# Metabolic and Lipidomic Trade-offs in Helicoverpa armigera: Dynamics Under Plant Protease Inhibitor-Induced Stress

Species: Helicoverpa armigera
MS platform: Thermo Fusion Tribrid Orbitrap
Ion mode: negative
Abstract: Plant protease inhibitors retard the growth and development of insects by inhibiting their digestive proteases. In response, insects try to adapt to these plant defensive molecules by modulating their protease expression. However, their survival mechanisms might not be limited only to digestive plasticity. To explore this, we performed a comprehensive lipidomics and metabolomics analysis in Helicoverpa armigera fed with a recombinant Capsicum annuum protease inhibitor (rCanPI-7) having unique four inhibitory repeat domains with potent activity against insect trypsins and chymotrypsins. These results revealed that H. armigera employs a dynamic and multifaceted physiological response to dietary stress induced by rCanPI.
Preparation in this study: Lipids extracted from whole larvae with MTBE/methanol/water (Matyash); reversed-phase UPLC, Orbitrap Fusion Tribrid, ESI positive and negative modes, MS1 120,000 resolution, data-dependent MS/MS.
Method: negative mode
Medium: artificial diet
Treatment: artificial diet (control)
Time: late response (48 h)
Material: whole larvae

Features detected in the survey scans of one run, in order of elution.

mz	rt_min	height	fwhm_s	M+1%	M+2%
725.611	12.26	1.6e4	23	-	-
692.450	12.26	1.4e4	16	-	-
1034.554	12.29	8.1e4	23	47	-
888.553	12.29	5.5e4	32	47	-
635.563	12.29	2.9e4	20	-	-
822.633	12.29	2.4e4	12	-	-
906.545	12.29	2.0e4	18	46	-
946.502	12.29	1.1e4	11	-	-
954.567	12.32	2.6e4	16	49	-
1103.545	12.32	2.1e4	23	-	-
678.568	12.32	1.6e4	12	-	-
876.534	12.32	1.4e4	14	-	-
793.581	12.32	1.3e4	27	-	-
795.552	12.32	1.1e4	11	-	-
684.579	12.32	1.0e4	19	-	-
886.579	12.35	9.4e4	18	51	12
955.598	12.35	3.4e4	16	59	-
680.545	12.35	2.4e4	16	-	-
1008.539	12.35	2.2e4	28	67	-
1161.735	12.35	1.9e4	46	80	-
1024.527	12.35	1.4e4	23	-	-
834.631	12.35	1.3e4	12	-	-
792.622	12.35	1.1e4	14	-	-
602.530	12.38	8.8e4	12	38	32
632.539	12.38	4.7e4	14	58	31
810.563	12.38	4.5e4	16	53	-
925.595	12.38	2.7e4	35	50	-
967.598	12.38	2.7e4	14	46	-
956.539	12.38	2.6e4	28	52	-
710.556	12.38	2.5e4	12	-	-
599.529	12.38	2.4e4	9	-	-
979.560	12.38	2.2e4	32	-	-
779.583	12.38	2.0e4	25	-	-
930.506	12.38	2.0e4	36	49	-
1023.586	12.38	1.8e4	18	-	-
1170.529	12.38	1.7e4	25	50	-
596.562	12.38	1.7e4	18	-	-
473.283	12.38	1.7e4	41	-	-
809.595	12.38	1.7e4	18	55	-
688.566	12.38	1.6e4	23	-	-
